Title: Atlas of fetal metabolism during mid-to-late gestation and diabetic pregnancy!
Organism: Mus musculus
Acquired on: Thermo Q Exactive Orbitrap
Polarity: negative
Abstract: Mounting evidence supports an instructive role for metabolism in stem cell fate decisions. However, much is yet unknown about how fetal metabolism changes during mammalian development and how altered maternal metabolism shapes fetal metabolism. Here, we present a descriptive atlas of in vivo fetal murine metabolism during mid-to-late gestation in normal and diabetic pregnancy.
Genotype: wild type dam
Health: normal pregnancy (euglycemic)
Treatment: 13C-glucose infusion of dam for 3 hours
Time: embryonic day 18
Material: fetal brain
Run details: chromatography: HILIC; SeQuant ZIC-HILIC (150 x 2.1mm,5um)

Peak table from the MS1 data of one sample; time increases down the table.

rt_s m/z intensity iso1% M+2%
836 322.846 2.6e4 - -
836 280.859 2.1e4 - -
836 139.005 1.9e4 - -
836 378.841 1.6e4 - -
836 276.846 1.5e4 - -
836 240.894 1.5e4 - -
836 380.830 1.4e4 - -
836 208.933 1.2e4 - -
836 388.818 1.2e4 - -
836 316.830 1.0e4 - -
836 320.851 9.9e3 - -
836 298.828 9.7e3 - -
836 493.942 9.5e3 - -
836 402.812 9.0e3 - -
836 406.816 8.6e3 - -
836 120.044 8.4e3 - -
836 294.848 8.0e3 - -
839 308.056 3.5e4 - -
839 138.930 2.2e4 - -
839 471.959 2.1e4 - -
839 146.919 1.4e4 - -
839 278.870 1.3e4 - -
843 240.888 9.7e3 - -
846 173.117 7.9e3 - -
850 182.896 4.1e4 - -
854 183.030 2.7e4 - -
857 340.838 1.4e5 - -
857 358.836 2.8e4 - -
857 380.818 2.3e4 - -
857 186.903 1.2e4 - -
857 218.897 1.0e4 - -
857 529.942 9.7e3 - -
857 179.908 9.4e3 - -
861 158.924 1.6e5 - -
861 362.820 4.8e4 - -
861 178.914 3.3e4 - -
861 158.974 2.3e4 - -
861 384.802 1.9e4 - -
861 320.861 1.8e4 - -
861 551.925 1.3e4 - -
861 402.799 1.2e4 - -
861 360.825 1.0e4 - -
861 229.888 9.5e3 - -
861 83.992 9.3e3 - -
861 238.869 8.6e3 - -
861 438.801 8.6e3 - -
864 438.815 1.5e4 - -
864 356.803 1.0e4 - -
868 253.085 9.3e3 - -
868 133.017 8.4e3 - -
872 183.028 3.2e4 - -
872 152.925 2.2e4 - -
872 174.916 1.3e4 - -
872 107.048 9.2e3 - -
872 237.870 8.8e3 - -
875 184.936 1.8e4 - -
875 180.951 1.3e4 - -
879 286.012 2.4e4 - -
886 74.992 6.2e4 - -
886 182.930 3.2e4 - -
889 206.045 9.4e4 - -
889 330.912 1.1e4 - -
889 316.880 8.9e3 - -
889 99.007 8.6e3 - -
893 398.822 8.3e4 - -
893 209.891 2.6e4 - -
893 420.804 1.4e4 - -
893 438.802 1.3e4 - -
893 288.885 8.2e3 - -
896 198.907 1.7e4 - -
896 182.981 1.2e4 - -
896 420.791 1.1e4 - -
896 355.096 8.6e3 - -
900 99.006 9.6e3 - -
903 268.070 3.2e4 - -
907 123.900 8.5e3 - -
910 250.035 8.3e4 - -
910 156.947 1.3e4 - -
910 242.912 9.7e3 - -
910 416.832 9.3e3 - -
910 156.950 8.4e3 - -
914 182.955 6.2e4 - -
914 174.973 8.8e3 - -
917 183.026 3.1e4 - -
917 280.904 2.2e4 - -
917 214.932 1.6e4 - -
917 194.939 1.5e4 - -
917 282.904 1.0e4 - -
917 377.140 9.9e3 - -
917 356.865 8.7e3 - -
917 168.947 8.3e3 - -
921 140.964 1.2e5 - -
921 182.898 4.2e4 - -
921 297.151 1.4e4 - -
921 330.998 8.6e3 - -
924 156.941 1.4e5 - -
924 184.936 1.9e4 - -
927 234.925 1.1e4 - -
927 213.184 1.1e4 - -
927 478.788 9.8e3 - -
